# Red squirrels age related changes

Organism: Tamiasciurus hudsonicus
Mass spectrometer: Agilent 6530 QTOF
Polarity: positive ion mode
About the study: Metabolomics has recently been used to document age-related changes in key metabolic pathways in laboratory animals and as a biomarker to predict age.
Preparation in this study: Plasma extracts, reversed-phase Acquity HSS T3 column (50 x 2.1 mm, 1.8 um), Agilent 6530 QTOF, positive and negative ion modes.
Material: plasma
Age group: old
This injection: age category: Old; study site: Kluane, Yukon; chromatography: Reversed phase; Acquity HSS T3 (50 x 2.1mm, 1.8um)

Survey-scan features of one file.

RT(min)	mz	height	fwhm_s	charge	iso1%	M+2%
24.01	702.545	5.3e3	4	-	-	-
24.01	167.009	4.4e3	7	-	-	-
24.01	682.948	3.9e3	3	-	-	-
24.01	176.953	3.5e3	4	-	-	-
24.01	214.988	3.1e3	6	-	-	-
24.01	98.962	3.0e3	7	-	-	-
24.01	113.976	3.0e3	6	-	-	-
24.01	188.979	2.6e3	6	-	-	-
24.02	99.969	1.6e4	7	-	-	-
24.02	141.960	1.3e4	7	-	-	-
24.02	173.962	8.2e3	6	-	-	-
24.02	101.965	6.3e3	7	-	-	-
24.02	860.495	6.1e3	3	1	42	-
24.02	870.524	4.5e3	4	1	56	-
24.02	864.512	3.8e3	4	1	47	-
24.02	138.972	3.7e3	6	-	-	-
24.02	418.740	3.5e3	4	-	-	-
24.02	133.930	3.5e3	6	-	-	-
24.02	882.485	3.0e3	3	-	-	-
24.02	800.539	3.0e3	5	-	-	-
24.03	799.528	4.6e3	4	2	75	-
24.03	718.541	4.0e3	5	1	63	-
24.03	361.169	3.6e3	3	-	-	-
24.03	147.953	3.1e3	6	-	-	-
24.03	155.004	3.0e3	7	-	-	-
24.03	205.988	2.9e3	7	-	-	-
24.03	740.523	2.8e3	4	1	51	-
24.03	724.528	2.7e3	3	-	-	-
24.03	589.247	1.1e4	4	1	40	-
24.03	787.528	9.6e3	8	2	95	-
24.03	790.533	9.0e3	3	2	102	-
24.03	846.524	6.4e3	4	1	52	-
24.03	796.516	5.6e3	3	2	76	-
24.03	836.499	5.3e3	3	1	48	-
24.03	876.554	3.9e3	4	1	74	29
24.04	854.569	8.5e3	4	1	62	-
24.04	406.741	7.3e3	4	2	47	-
24.04	840.509	5.9e3	3	1	49	26
24.04	858.483	5.8e3	4	1	51	-
24.04	405.741	5.3e3	4	2	55	-
24.04	419.253	4.6e3	3	2	67	-
24.04	760.550	3.6e3	5	-	-	-
24.04	809.528	3.5e3	4	2	87	-
24.04	897.486	3.5e3	4	1	75	45
24.04	810.554	2.7e3	5	-	-	-
24.05	337.167	1.1e4	4	1	16	37
24.05	784.521	9.8e3	3	2	80	-
24.05	777.028	4.3e3	3	-	-	-
24.05	691.575	3.4e3	4	-	-	-
24.05	784.015	2.8e3	3	-	-	-
24.06	759.020	6.0e3	4	1	29	-
24.07	749.036	1.7e4	3	2	102	-
24.07	752.042	7.8e3	3	2	104	-
24.07	399.761	4.2e3	8	2	52	-
24.07	755.023	3.1e3	3	-	-	-
24.08	379.253	4.2e3	7	2	53	-
24.08	798.508	9.4e3	5	-	-	-
24.08	792.550	8.6e3	9	1	69	-
24.08	776.579	8.0e3	4	1	51	-
24.08	184.073	3.1e3	6	-	-	-
24.08	397.264	3.1e3	6	-	-	-
24.09	731.533	1.2e4	5	2	74	-
24.09	731.033	3.6e3	5	-	-	-
24.09	728.026	2.8e3	5	1	61	74
24.10	400.765	1.7e4	6	2	45	-
24.10	380.251	1.2e4	6	2	52	-
24.10	401.762	9.0e3	6	2	49	-
24.11	381.250	6.4e3	6	2	44	-
24.11	770.026	4.8e3	5	-	-	-
24.12	761.034	1.2e4	3	2	88	-
24.12	770.020	4.9e3	6	-	-	-
24.12	771.024	4.1e3	3	2	74	-
24.13	852.551	1.5e4	4	1	53	-
24.13	478.330	6.9e3	4	1	29	-
24.13	799.513	6.6e3	5	-	-	-
24.13	764.041	4.4e3	4	1	60	25
24.13	738.516	3.8e3	4	1	55	-
24.13	795.524	3.3e3	8	-	-	-
24.13	762.550	3.0e3	9	-	-	-
24.13	769.019	2.8e3	6	-	-	-
24.13	591.263	4.1e3	3	1	45	-
24.13	796.529	2.9e3	6	-	-	-
24.13	729.553	2.8e3	6	-	-	-
24.13	824.566	2.7e3	6	-	-	-
24.14	762.540	3.0e3	5	2	57	-
24.14	755.036	2.7e3	3	1	51	-
24.15	774.043	7.0e3	3	2	104	-
24.15	403.755	6.2e3	3	2	48	-
24.15	815.536	4.3e3	4	2	85	-
24.15	800.529	4.1e3	8	2	83	-
24.15	740.554	3.6e3	3	1	65	-
24.15	783.030	3.5e3	2	1	74	50
24.15	813.031	3.2e3	3	-	-	-
24.15	777.050	3.1e3	3	-	-	-
24.16	706.548	1.3e4	3	1	42	13
24.16	431.750	7.1e3	3	2	50	-
24.16	361.168	5.9e3	3	1	24	38
24.16	834.531	4.5e3	3	2	95	-
24.16	430.749	3.9e3	4	2	51	-
24.16	909.536	3.5e3	4	-	-	-
